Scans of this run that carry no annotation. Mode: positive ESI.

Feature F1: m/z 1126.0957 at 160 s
132.091 <1179>
145.066 <1200>
146.051 <1116>
160.091 <1158>
186.933 <1200>
188.069 <5244>
189.073 <1242>
203.052 <1242>
205.096 <9999>
206.099 <1726>
207.099 <905>
337.263 <821>
755.821 <1200>
802.024 <884>
807.590 <926>
902.407 <1074>
922.017 <2379>
922.196 <758>
923.008 <821>
927.516 <758>
978.668 <1516>
993.230 <863>

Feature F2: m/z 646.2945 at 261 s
86.100 <3127>
121.090 <1529>
131.117 <1330>
132.101 <2439>
164.176 <1420>
189.084 <1263>
193.099 <1374>
199.178 <1286>
229.152 <1529>
237.156 <1241>
240.135 <1396>
387.230 <1551>
399.221 <1263>
401.184 <1374>
448.751 <1286>
500.251 <1551>
538.295 <1463>
554.244 <9999>
554.726 <1442>
555.245 <2417>
586.244 <1308>
646.288 <1929>

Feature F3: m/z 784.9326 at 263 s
111.094 <1200>
215.099 <1166>
219.106 <1149>
271.057 <1440>
431.202 <1115>
462.269 <3293>
463.275 <1561>
463.858 <1080>
480.278 <9999>
481.279 <4047>
482.278 <1235>
498.291 <2590>
499.290 <1664>
499.345 <1080>
508.716 <1406>
516.293 <2469>
520.270 <1338>
521.278 <1063>
538.279 <7616>
538.403 <1115>
539.287 <3996>
540.279 <1200>

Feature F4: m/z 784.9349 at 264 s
126.022 <1920>
254.013 <1651>
271.062 <2009>
342.823 <1339>
355.268 <1608>
395.749 <2009>
455.229 <1629>
462.268 <3996>
480.277 <8193>
481.279 <3437>
482.274 <2165>
484.575 <1361>
498.281 <2700>
516.303 <2433>
517.303 <2098>
526.202 <1361>
538.278 <9999>
539.283 <2990>
539.334 <1361>
540.270 <1875>
558.248 <1608>
631.340 <1361>

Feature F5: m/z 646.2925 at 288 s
84.080 <1018>
85.082 <1003>
110.072 <1048>
126.055 <1183>
159.112 <1512>
183.142 <1033>
202.092 <1048>
203.069 <1078>
215.140 <2485>
219.059 <1033>
241.792 <1033>
245.176 <1272>
294.309 <1153>
347.195 <1048>
421.687 <1063>
435.075 <1078>
462.272 <1512>
554.245 <9999>
555.243 <2695>
556.248 <1916>
556.283 <1033>
572.249 <2215>

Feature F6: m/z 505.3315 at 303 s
129.099 <1305>
140.070 <1144>
173.070 <1465>
173.125 <1396>
191.062 <1144>
192.050 <1236>
225.091 <1327>
240.890 <1236>
265.145 <1350>
268.906 <1144>
272.196 <1533>
274.193 <1190>
295.104 <1305>
337.100 <1442>
339.222 <1213>
373.223 <1236>
376.942 <1305>
380.962 <1213>
415.214 <1556>
445.796 <1236>
501.271 <1236>
505.333 <9999>

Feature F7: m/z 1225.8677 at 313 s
168.916 <644>
213.124 <666>
215.914 <621>
345.294 <655>
355.262 <2712>
356.268 <735>
373.274 <9999>
374.279 <1759>
389.263 <2253>
391.282 <1621>
392.290 <1299>
431.274 <666>
589.812 <885>
702.844 <632>
779.535 <931>
801.531 <897>
814.564 <1069>
817.583 <1954>
818.574 <735>
880.277 <678>
887.215 <735>
986.476 <644>

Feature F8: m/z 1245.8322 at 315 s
324.306 <1296>
353.225 <1109>
369.384 <939>
429.262 <9999>
430.260 <2355>
431.274 <4401>
432.277 <1399>
437.786 <1126>
447.269 <1450>
465.255 <1365>
470.298 <1365>
487.213 <904>
577.451 <939>
600.368 <922>
823.296 <1041>
835.532 <9984>
836.533 <6176>
837.541 <4231>
838.544 <3772>
839.557 <1518>
1147.178 <904>
1239.311 <1058>

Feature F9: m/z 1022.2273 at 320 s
243.966 <209>
337.249 <223>
355.265 <2018>
356.266 <617>
373.273 <5737>
374.276 <1411>
375.282 <328>
391.284 <9999>
392.288 <3278>
392.343 <352>
393.287 <456>
799.569 <505>
817.581 <7997>
818.584 <4267>
818.698 <242>
819.586 <1727>
820.593 <386>
840.582 <212>

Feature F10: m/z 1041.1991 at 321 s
219.153 <1395>
309.151 <1300>
373.266 <1229>
431.276 <1537>
447.261 <1371>
605.904 <1300>
631.300 <1182>
632.407 <9999>
632.916 <6288>
633.411 <2080>
633.905 <1252>
634.365 <1371>
637.097 <1252>
652.929 <2033>
653.447 <1182>
655.914 <1442>
664.325 <1395>
733.629 <1277>
836.566 <2978>
837.054 <4587>
838.050 <1442>
839.445 <1229>

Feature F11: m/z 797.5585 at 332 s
147.116 <265>
173.130 <344>
183.137 <285>
195.137 <341>
207.135 <257>
241.194 <290>
245.155 <349>
319.240 <331>
335.236 <354>
337.252 <792>
338.260 <387>
353.245 <575>
355.263 <9999>
356.265 <2929>
357.266 <954>
371.264 <565>
373.273 <5595>
374.277 <1815>
389.266 <1201>
390.268 <356>
391.278 <425>
392.284 <318>

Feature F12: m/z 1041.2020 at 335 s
355.262 <1081>
373.275 <1747>
374.273 <1362>
389.266 <956>
391.278 <863>
631.898 <904>
632.414 <9999>
632.913 <8783>
633.413 <3232>
633.911 <1351>
633.980 <987>
634.397 <1237>
799.560 <1278>
817.586 <6723>
818.580 <3232>
819.583 <1247>
836.557 <2265>
837.058 <2900>
837.557 <2307>
855.530 <6821>
856.528 <3420>
857.529 <987>

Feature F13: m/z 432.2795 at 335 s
85.027 <435>
106.069 <483>
132.084 <435>
146.099 <497>
183.115 <442>
184.133 <381>
213.167 <456>
245.157 <415>
247.163 <402>
254.162 <483>
319.129 <395>
332.918 <483>
355.263 <878>
356.266 <538>
357.267 <449>
378.986 <442>
395.213 <415>
396.283 <395>
397.202 <429>
409.178 <850>
430.670 <612>
432.279 <9999>

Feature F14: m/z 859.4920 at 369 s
110.068 <378>
129.106 <439>
136.094 <378>
201.088 <378>
235.143 <432>
238.174 <424>
243.129 <455>
295.022 <385>
437.194 <9999>
438.197 <2944>
438.245 <578>
439.004 <432>
439.199 <1048>
450.218 <409>
495.258 <540>
504.270 <401>
506.039 <416>
511.249 <432>
551.133 <393>
605.504 <617>
690.990 <393>
704.010 <409>

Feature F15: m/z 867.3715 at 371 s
93.868 <240>
119.088 <240>
184.080 <213>
201.119 <251>
226.082 <305>
245.164 <210>
269.921 <221>
320.320 <259>
359.862 <217>
371.175 <240>
428.248 <213>
437.199 <453>
451.895 <229>
452.871 <225>
453.167 <9999>
454.170 <2766>
455.167 <1456>
456.169 <286>
531.387 <286>
671.494 <229>
716.833 <225>
725.004 <217>

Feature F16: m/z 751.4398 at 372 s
86.101 <471>
120.082 <505>
154.934 <574>
203.148 <659>
273.187 <727>
282.244 <496>
299.144 <574>
323.119 <522>
336.231 <539>
338.239 <531>
339.168 <531>
352.919 <565>
417.019 <479>
437.193 <9999>
437.243 <1429>
438.196 <3203>
439.196 <942>
579.120 <496>
597.023 <548>
606.023 <505>
651.068 <488>
671.344 <496>

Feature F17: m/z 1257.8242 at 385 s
120.985 <475>
187.093 <499>
239.780 <458>
295.322 <491>
315.136 <515>
366.342 <434>
385.296 <434>
444.885 <638>
471.223 <532>
473.239 <9999>
474.242 <3503>
474.333 <458>
475.236 <3911>
476.240 <958>
637.202 <475>
790.066 <442>
829.588 <540>
865.531 <2602>
866.537 <1759>
867.532 <2218>
868.540 <752>
869.523 <434>

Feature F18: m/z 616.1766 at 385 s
109.104 <1994>
119.086 <1759>
185.127 <1907>
201.085 <1759>
203.097 <1907>
243.210 <2082>
331.219 <1730>
333.030 <1671>
385.234 <1671>
404.669 <1700>
416.320 <1642>
442.332 <1700>
449.251 <2610>
525.331 <1965>
526.234 <1936>
556.277 <1759>
557.159 <4985>
558.167 <1847>
559.183 <1730>
579.201 <1907>
613.291 <2141>
616.175 <9999>

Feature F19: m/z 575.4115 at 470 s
102.060 <1412>
134.029 <949>
185.133 <1016>
221.227 <927>
246.104 <1126>
248.076 <971>
293.181 <1214>
297.238 <861>
307.288 <1501>
316.188 <1699>
340.193 <1148>
358.072 <1126>
358.113 <994>
383.289 <905>
429.112 <1126>
445.242 <1103>
447.266 <883>
529.353 <1126>
531.326 <1016>
544.252 <1170>
573.421 <883>
575.412 <9999>

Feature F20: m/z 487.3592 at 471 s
107.085 <1184>
121.105 <1404>
147.113 <1294>
162.145 <1118>
169.028 <1382>
170.050 <1140>
187.094 <1492>
193.107 <1338>
223.050 <1162>
243.160 <921>
314.187 <1053>
315.171 <1228>
319.189 <1162>
323.147 <1557>
331.234 <921>
341.323 <1031>
352.254 <1118>
352.284 <1382>
386.237 <1096>
448.789 <987>
485.328 <1140>
487.359 <9999>

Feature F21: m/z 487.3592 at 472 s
116.077 <1255>
127.014 <1075>
135.120 <1022>
164.995 <1022>
175.098 <1039>
203.060 <914>
224.149 <968>
225.046 <1057>
263.042 <1290>
276.182 <1272>
284.083 <878>
285.143 <968>
311.193 <1542>
311.224 <1165>
337.369 <1236>
351.247 <878>
352.254 <1255>
371.796 <1039>
405.001 <986>
441.262 <1022>
485.387 <1003>
487.360 <9999>

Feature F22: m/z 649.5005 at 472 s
130.999 <615>
136.050 <622>
143.990 <471>
178.922 <559>
184.073 <415>
241.128 <463>
309.851 <487>
315.740 <471>
317.208 <455>
319.212 <503>
319.236 <479>
321.046 <487>
321.239 <9999>
322.245 <1908>
323.165 <463>
323.184 <463>
337.201 <471>
348.743 <535>
351.248 <2641>
352.251 <758>
393.057 <559>
647.438 <662>

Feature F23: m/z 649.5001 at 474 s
129.048 <1304>
176.101 <1362>
184.074 <1965>
185.079 <1225>
246.285 <1012>
247.113 <1265>
319.224 <3230>
319.829 <1128>
320.109 <934>
321.149 <1070>
321.174 <1148>
321.240 <9999>
322.246 <3054>
347.225 <934>
348.244 <1148>
351.249 <4902>
352.247 <1050>
395.188 <1245>
425.264 <1109>
601.353 <1031>
601.397 <1245>
647.398 <1712>

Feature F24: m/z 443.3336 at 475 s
95.081 <756>
105.069 <870>
149.007 <528>
155.008 <685>
157.104 <670>
183.045 <599>
211.057 <571>
227.165 <799>
245.192 <514>
258.263 <642>
281.096 <627>
282.250 <685>
314.283 <571>
314.328 <556>
325.155 <542>
341.338 <613>
344.157 <656>
357.328 <884>
409.406 <727>
415.315 <514>
441.294 <742>
443.332 <9999>

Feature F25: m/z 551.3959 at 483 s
95.085 <1152>
105.077 <1543>
112.030 <1276>
131.002 <1482>
133.086 <1357>
134.089 <1501>
149.012 <1214>
149.058 <1235>
197.119 <1357>
199.114 <1399>
206.125 <2140>
208.097 <1338>
243.145 <3601>
244.144 <1214>
245.223 <1214>
263.232 <1152>
337.203 <1214>
374.256 <9999>
374.757 <6645>
374.799 <1461>
376.772 <1214>
378.275 <1338>

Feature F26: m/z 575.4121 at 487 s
141.090 <1065>
161.131 <1065>
175.098 <1218>
199.080 <1348>
207.993 <1305>
221.156 <1369>
240.157 <1196>
251.173 <1065>
263.255 <1369>
328.228 <1478>
377.255 <1218>
378.259 <1196>
397.342 <1065>
398.345 <1044>
398.372 <1283>
399.270 <1218>
401.883 <1152>
455.235 <1044>
515.339 <1022>
533.203 <1000>
573.518 <1108>
575.412 <9999>

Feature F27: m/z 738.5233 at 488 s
176.149 <2715>
184.077 <3198>
245.226 <3305>
263.235 <9999>
264.241 <5029>
313.093 <2607>
335.167 <3601>
337.273 <4731>
346.226 <3681>
378.271 <3708>
381.746 <4731>
382.250 <3252>
383.246 <9057>
383.747 <6933>
384.242 <4731>
384.743 <5082>
385.234 <3225>
411.204 <7529>
413.196 <6479>
559.378 <3252>
735.389 <2553>
735.516 <2419>

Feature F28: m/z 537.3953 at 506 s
102.950 <348>
119.086 <319>
132.103 <482>
136.039 <423>
161.094 <319>
196.146 <378>
206.094 <400>
209.081 <400>
282.279 <519>
292.124 <319>
300.070 <393>
350.995 <363>
371.241 <319>
381.176 <334>
407.261 <326>
430.374 <423>
436.196 <341>
437.533 <445>
450.290 <534>
489.234 <348>
521.313 <475>
537.395 <9999>

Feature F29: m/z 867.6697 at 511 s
80.945 <985>
145.140 <1174>
198.117 <1061>
265.155 <947>
273.210 <1269>
344.191 <1080>
353.263 <909>
363.260 <1004>
373.016 <985>
379.283 <1855>
380.290 <1136>
420.334 <966>
443.952 <1042>
454.235 <1648>
465.124 <1761>
473.149 <1117>
509.269 <1515>
513.292 <1061>
535.970 <1288>
537.393 <9999>
538.395 <4904>
539.395 <1042>

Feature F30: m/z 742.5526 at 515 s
184.075 <339>
241.024 <623>
253.138 <1072>
265.256 <487>
339.290 <530>
379.283 <2479>
380.283 <1860>
381.289 <1759>
382.291 <784>
383.756 <534>
384.193 <2741>
385.199 <1330>
385.259 <9999>
385.429 <377>
385.762 <4648>
386.259 <4992>
386.760 <2339>
387.261 <538>
387.758 <610>
389.309 <364>
413.218 <1889>
739.538 <475>

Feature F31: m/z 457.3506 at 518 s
87.040 <1105>
98.930 <1182>
104.065 <988>
111.078 <1143>
118.088 <950>
121.100 <872>
123.038 <833>
148.043 <1085>
185.090 <795>
208.071 <1066>
231.854 <988>
253.212 <1047>
265.254 <892>
307.205 <930>
310.261 <1027>
340.289 <1221>
385.196 <950>
390.807 <1240>
401.345 <892>
411.153 <872>
445.851 <1318>
457.349 <9999>

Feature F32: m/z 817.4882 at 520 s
178.959 <820>
184.071 <1783>
191.013 <753>
304.230 <731>
333.212 <731>
339.289 <941>
347.170 <809>
378.271 <720>
379.280 <9999>
380.285 <3122>
381.280 <1074>
415.191 <919>
416.189 <831>
417.183 <1450>
427.199 <842>
431.185 <1019>
433.197 <797>
445.204 <2325>
445.249 <720>
447.203 <941>
457.183 <753>
462.215 <720>

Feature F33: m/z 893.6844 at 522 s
305.257 <343>
330.963 <288>
355.107 <368>
377.312 <300>
378.317 <294>
379.064 <313>
379.286 <1067>
380.293 <448>
413.224 <355>
435.237 <319>
507.248 <331>
537.199 <368>
537.328 <331>
537.393 <9999>
538.397 <3757>
539.397 <1153>
540.397 <515>
541.640 <307>
542.542 <307>
554.226 <380>
827.398 <307>
835.629 <307>

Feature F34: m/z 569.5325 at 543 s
83.086 <1675>
99.064 <1250>
113.083 <1816>
117.034 <1579>
164.903 <1321>
181.232 <1226>
204.112 <1485>
210.074 <1604>
257.121 <1391>
273.075 <1273>
276.228 <1391>
299.154 <1273>
313.209 <1273>
331.290 <2004>
331.328 <1250>
334.182 <1203>
371.163 <1226>
441.354 <1462>
458.966 <1321>
559.155 <1297>
567.344 <1297>
569.531 <9999>

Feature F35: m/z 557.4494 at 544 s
161.124 <322>
171.117 <406>
223.067 <361>
225.147 <354>
245.095 <329>
250.726 <419>
255.120 <432>
258.314 <451>
265.874 <412>
272.006 <341>
275.931 <335>
290.868 <380>
291.204 <316>
301.210 <9999>
302.212 <2113>
304.302 <354>
313.174 <406>
342.239 <309>
457.370 <412>
469.295 <387>
519.263 <399>
555.331 <354>

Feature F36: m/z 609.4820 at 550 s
115.075 <410>
125.059 <430>
133.916 <382>
209.072 <525>
211.095 <430>
242.739 <403>
251.125 <444>
264.242 <375>
265.193 <362>
325.180 <355>
325.736 <396>
326.016 <348>
327.227 <9999>
328.229 <1952>
329.229 <1194>
349.194 <375>
363.168 <389>
372.236 <375>
444.362 <348>
463.264 <437>
517.117 <362>
607.922 <423>

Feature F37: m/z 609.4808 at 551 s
86.100 <583>
121.890 <685>
167.095 <552>
170.976 <572>
173.041 <572>
174.026 <603>
184.892 <787>
222.221 <583>
225.016 <542>
268.082 <654>
269.330 <654>
325.331 <593>
327.225 <9999>
327.274 <930>
327.310 <624>
328.231 <1778>
330.211 <552>
345.220 <726>
381.300 <583>
525.309 <644>
529.418 <757>
562.974 <552>

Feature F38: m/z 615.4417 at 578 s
129.052 <1361>
149.043 <1340>
166.087 <1092>
184.893 <969>
217.157 <1175>
275.159 <1134>
289.155 <1052>
309.128 <990>
319.261 <1196>
343.192 <1237>
367.325 <1155>
382.182 <1546>
404.854 <1134>
441.325 <1422>
453.786 <1031>
475.027 <1092>
481.265 <1010>
482.072 <1052>
572.652 <1278>
581.424 <1196>
597.397 <1010>
615.442 <9999>

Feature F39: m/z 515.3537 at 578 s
140.065 <1987>
143.019 <1824>
178.874 <1759>
197.038 <1531>
217.134 <1597>
223.091 <1466>
227.123 <1694>
240.277 <1694>
258.027 <1531>
285.019 <1921>
285.241 <1694>
300.204 <1661>
307.125 <1661>
312.295 <1889>
337.128 <1921>
359.059 <1661>
386.281 <2019>
431.220 <1628>
457.341 <2085>
469.317 <1661>
513.328 <2898>
515.351 <9999>

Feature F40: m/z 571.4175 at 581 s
116.006 <1278>
121.068 <1435>
177.113 <1076>
182.154 <1211>
184.895 <1704>
191.038 <1211>
262.227 <1166>
301.179 <1390>
312.330 <1503>
314.286 <1367>
356.175 <1188>
371.152 <1144>
374.234 <1099>
405.009 <1211>
424.230 <1211>
429.314 <1211>
438.128 <1256>
504.940 <1278>
532.239 <1233>
569.394 <2264>
569.442 <1166>
571.417 <9999>

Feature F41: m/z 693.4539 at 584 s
173.128 <721>
207.091 <640>
211.090 <640>
219.097 <538>
227.131 <650>
242.287 <660>
298.079 <558>
299.143 <538>
302.834 <538>
357.144 <619>
396.327 <619>
435.187 <558>
436.274 <731>
437.210 <1086>
441.346 <650>
451.839 <792>
505.346 <1269>
506.356 <771>
621.411 <599>
691.461 <771>
691.557 <640>
693.455 <9999>

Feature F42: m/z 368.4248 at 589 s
105.069 <571>
113.998 <647>
121.099 <584>
140.961 <787>
143.097 <749>
165.941 <685>
171.076 <635>
183.191 <799>
185.079 <584>
225.747 <951>
226.213 <596>
279.260 <647>
285.137 <876>
289.246 <660>
290.692 <939>
302.239 <964>
324.329 <2842>
325.321 <1510>
334.826 <635>
349.321 <584>
358.848 <812>
368.422 <9999>

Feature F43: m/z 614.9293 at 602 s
87.043 <5981>
101.093 <4099>
157.124 <9999>
177.116 <6723>
206.142 <4753>
215.161 <6313>
226.013 <5082>
233.169 <4016>
253.975 <4016>
282.063 <4262>
295.086 <4917>
300.806 <5820>
331.241 <4016>
415.278 <4672>
447.220 <4016>
449.346 <4179>
461.293 <4509>
476.349 <4509>
582.866 <4343>
597.449 <4509>
611.386 <8852>
612.439 <4426>

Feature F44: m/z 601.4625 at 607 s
115.075 <1178>
144.062 <797>
177.110 <1040>
191.901 <1040>
201.000 <1369>
205.005 <728>
241.838 <780>
262.182 <832>
263.077 <1022>
281.242 <797>
295.141 <780>
352.206 <970>
389.095 <867>
415.238 <797>
423.465 <884>
437.209 <832>
502.103 <728>
513.129 <970>
553.333 <815>
567.303 <762>
596.173 <1109>
601.465 <9999>

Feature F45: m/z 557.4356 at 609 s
111.069 <773>
119.036 <696>
120.077 <928>
121.061 <837>
133.094 <928>
155.918 <632>
175.124 <799>
177.113 <992>
185.065 <812>
242.847 <825>
283.812 <657>
355.279 <709>
425.955 <670>
437.325 <734>
444.320 <709>
485.092 <889>
489.743 <786>
513.324 <748>
549.924 <683>
554.319 <670>
555.415 <632>
557.437 <9999>

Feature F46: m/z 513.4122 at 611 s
123.036 <991>
125.097 <767>
133.094 <1006>
146.905 <1038>
190.900 <751>
280.932 <751>
307.260 <751>
309.819 <942>
313.177 <815>
318.800 <1246>
319.808 <926>
336.797 <1166>
354.815 <991>
368.388 <782>
371.161 <767>
381.799 <815>
389.463 <1182>
408.830 <846>
511.331 <831>
511.385 <975>
511.604 <831>
513.412 <9999>

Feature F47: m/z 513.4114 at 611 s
123.045 <980>
137.058 <781>
191.068 <1096>
213.113 <797>
228.945 <864>
242.838 <897>
243.284 <947>
256.277 <864>
262.130 <814>
271.232 <814>
282.822 <847>
283.264 <1246>
318.791 <1163>
319.346 <947>
345.224 <1047>
371.229 <797>
375.215 <814>
391.223 <1196>
440.240 <847>
457.213 <897>
506.617 <847>
513.412 <9999>

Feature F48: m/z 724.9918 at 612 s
145.089 <383>
197.113 <303>
200.118 <456>
203.130 <552>
229.142 <313>
233.176 <482>
258.163 <373>
319.212 <559>
607.386 <402>
608.378 <273>
663.453 <655>
664.455 <679>
665.461 <276>
685.436 <9999>
685.555 <369>
685.587 <436>
686.163 <280>
686.437 <4484>
686.548 <270>
687.438 <1211>
688.453 <366>
724.999 <323>

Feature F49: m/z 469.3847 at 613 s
82.948 <890>
133.092 <730>
159.004 <715>
169.067 <613>
182.157 <774>
183.143 <964>
184.885 <730>
207.209 <730>
220.129 <657>
221.159 <846>
222.954 <671>
264.098 <803>
269.155 <817>
284.815 <817>
300.156 <817>
373.270 <715>
376.881 <978>
399.222 <745>
404.418 <846>
448.999 <876>
467.307 <774>
469.387 <9999>

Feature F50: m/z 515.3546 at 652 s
111.987 <1078>
174.995 <1326>
176.062 <1573>
202.096 <1280>
204.985 <1280>
213.116 <1056>
257.264 <1371>
283.274 <1326>
289.787 <1056>
357.287 <1101>
361.829 <1146>
381.803 <1371>
408.793 <1124>
466.256 <1146>
467.368 <1146>
469.325 <1101>
475.413 <1213>
513.274 <1169>
513.314 <1662>
513.350 <1910>
513.399 <1326>
515.356 <9999>

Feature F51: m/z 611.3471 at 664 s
155.083 <1361>
163.998 <1361>
209.892 <1428>
254.914 <1542>
263.203 <2290>
281.293 <1383>
299.302 <1224>
310.314 <1269>
310.373 <1406>
313.180 <9999>
314.173 <1950>
316.288 <1293>
342.942 <1202>
437.207 <1224>
446.955 <1224>
471.093 <1496>
552.146 <1496>
553.388 <6801>
554.396 <3855>
555.395 <1361>
569.227 <1587>
609.428 <1655>

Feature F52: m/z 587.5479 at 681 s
90.976 <1038>
158.966 <1177>
161.973 <1098>
221.059 <1018>
226.952 <1038>
284.915 <1177>
288.990 <1297>
312.882 <1197>
319.172 <1158>
372.179 <1158>
380.257 <1257>
419.283 <1218>
421.296 <1058>
459.320 <1138>
507.270 <1078>
527.266 <1078>
531.790 <1078>
565.889 <1297>
573.375 <1038>
585.462 <1338>
585.519 <2435>
587.546 <9999>

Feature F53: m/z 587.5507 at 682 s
132.101 <1027>
134.917 <1066>
143.086 <950>
177.068 <1143>
184.887 <1124>
226.997 <930>
238.957 <1182>
239.089 <1415>
251.161 <911>
270.013 <911>
280.836 <1008>
282.819 <1008>
285.258 <1008>
305.924 <1202>
341.201 <1047>
360.062 <950>
384.159 <1318>
429.249 <1066>
544.300 <930>
584.495 <1143>
585.529 <2035>
587.548 <9999>

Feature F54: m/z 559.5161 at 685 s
158.958 <2298>
177.012 <1241>
206.896 <1241>
208.894 <1265>
213.008 <1494>
255.052 <1494>
262.097 <1218>
269.258 <1172>
285.837 <1426>
315.227 <1494>
324.896 <1196>
337.010 <1517>
390.813 <1218>
427.240 <1218>
503.327 <1265>
514.453 <1080>
515.315 <3242>
516.307 <2322>
517.315 <2115>
557.125 <1218>
557.424 <1678>
559.515 <9999>

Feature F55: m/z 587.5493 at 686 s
104.001 <1214>
133.082 <1440>
148.992 <1338>
163.001 <1317>
168.953 <947>
176.151 <1070>
184.960 <1501>
216.921 <1954>
227.950 <967>
239.144 <1296>
274.914 <967>
277.018 <1008>
284.834 <1440>
293.017 <1008>
371.205 <1131>
372.229 <1049>
398.987 <1070>
419.205 <967>
483.241 <1091>
565.372 <967>
585.471 <1235>
587.546 <9999>

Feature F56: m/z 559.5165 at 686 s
80.947 <1338>
87.044 <1399>
132.116 <1111>
132.986 <1091>
135.002 <1235>
144.074 <1193>
212.942 <1152>
218.932 <1152>
226.944 <1173>
238.898 <1152>
284.804 <1235>
304.777 <1255>
371.155 <1173>
374.822 <1131>
412.940 <1173>
421.243 <1255>
431.921 <1420>
442.821 <1357>
445.313 <1235>
502.348 <1111>
512.103 <1584>
559.515 <9999>

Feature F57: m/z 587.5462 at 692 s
87.044 <1255>
142.852 <1378>
147.079 <1070>
160.969 <1214>
174.955 <1317>
181.944 <1338>
186.998 <1193>
193.084 <1111>
198.993 <1357>
200.958 <1173>
203.116 <1091>
246.875 <1070>
248.990 <1317>
284.807 <1317>
303.144 <1173>
381.124 <1152>
423.321 <1193>
451.259 <1049>
497.742 <1111>
585.253 <1276>
585.503 <1152>
587.544 <9999>

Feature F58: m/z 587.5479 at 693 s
58.062 <1180>
90.976 <1091>
119.848 <1470>
158.961 <1380>
173.055 <1426>
176.062 <1113>
177.124 <1091>
179.990 <1380>
191.013 <1426>
216.924 <1158>
226.945 <1515>
250.732 <1693>
345.926 <1291>
350.831 <1136>
352.803 <1715>
392.950 <1313>
405.033 <1337>
431.235 <1180>
459.370 <1380>
522.997 <1136>
585.499 <1202>
587.547 <9999>

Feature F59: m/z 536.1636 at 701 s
149.044 <1795>
150.043 <1274>
167.053 <2104>
176.064 <1853>
207.028 <1853>
215.902 <1833>
216.925 <1448>
225.044 <2258>
226.261 <1390>
239.090 <1930>
281.051 <3784>
299.061 <9999>
300.063 <1949>
301.063 <1506>
341.025 <1487>
343.225 <1294>
344.970 <1409>
355.133 <1351>
360.037 <1621>
400.744 <1255>
417.030 <1448>
426.798 <1737>

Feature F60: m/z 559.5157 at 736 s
105.003 <1994>
139.074 <1439>
158.963 <2121>
162.054 <1262>
210.111 <1590>
218.920 <2121>
223.905 <1590>
226.949 <1869>
242.940 <1439>
272.025 <1363>
295.155 <1490>
304.746 <1338>
306.971 <1363>
307.111 <1313>
329.879 <1389>
375.169 <1288>
486.069 <1363>
515.315 <2551>
516.321 <1363>
543.492 <1540>
557.425 <1742>
559.511 <9999>

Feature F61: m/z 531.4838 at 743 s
134.022 <1001>
151.037 <1206>
158.965 <2281>
163.001 <1094>
179.872 <965>
181.122 <1113>
185.030 <928>
189.013 <1187>
206.891 <1058>
226.954 <1354>
259.101 <1020>
298.882 <928>
301.169 <928>
361.801 <1131>
362.824 <909>
397.821 <946>
403.283 <1094>
411.270 <1335>
415.129 <909>
471.084 <1169>
507.342 <1187>
531.488 <9999>

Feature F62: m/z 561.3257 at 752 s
90.975 <1511>
135.006 <1178>
162.048 <1378>
176.064 <1222>
195.093 <978>
199.002 <1133>
217.037 <1089>
252.890 <1244>
358.073 <978>
424.370 <1111>
426.194 <1133>
427.122 <1067>
477.265 <1022>
514.328 <1289>
515.320 <1489>
516.317 <1222>
542.992 <1155>
559.269 <1000>
559.381 <5600>
559.518 <5131>
559.582 <1844>
561.325 <9999>

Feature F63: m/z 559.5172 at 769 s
109.103 <3459>
115.964 <3459>
123.045 <2701>
148.983 <2937>
158.967 <4028>
188.926 <3222>
194.929 <3176>
226.955 <2559>
231.250 <3317>
256.918 <3364>
326.229 <2937>
371.161 <2606>
389.336 <2417>
453.364 <2654>
461.279 <3508>
469.308 <2701>
508.334 <2891>
515.320 <2796>
528.314 <3269>
552.489 <3081>
557.537 <2559>
559.516 <9999>

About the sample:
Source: Mus musculus
Mass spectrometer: maXis
Sample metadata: health: healthy; method: extraction ethanol-water (9:1); C18 positive ESI; sex: female; extract: ethanol-water (9:1); genotype: specific pathogen free
Dataset: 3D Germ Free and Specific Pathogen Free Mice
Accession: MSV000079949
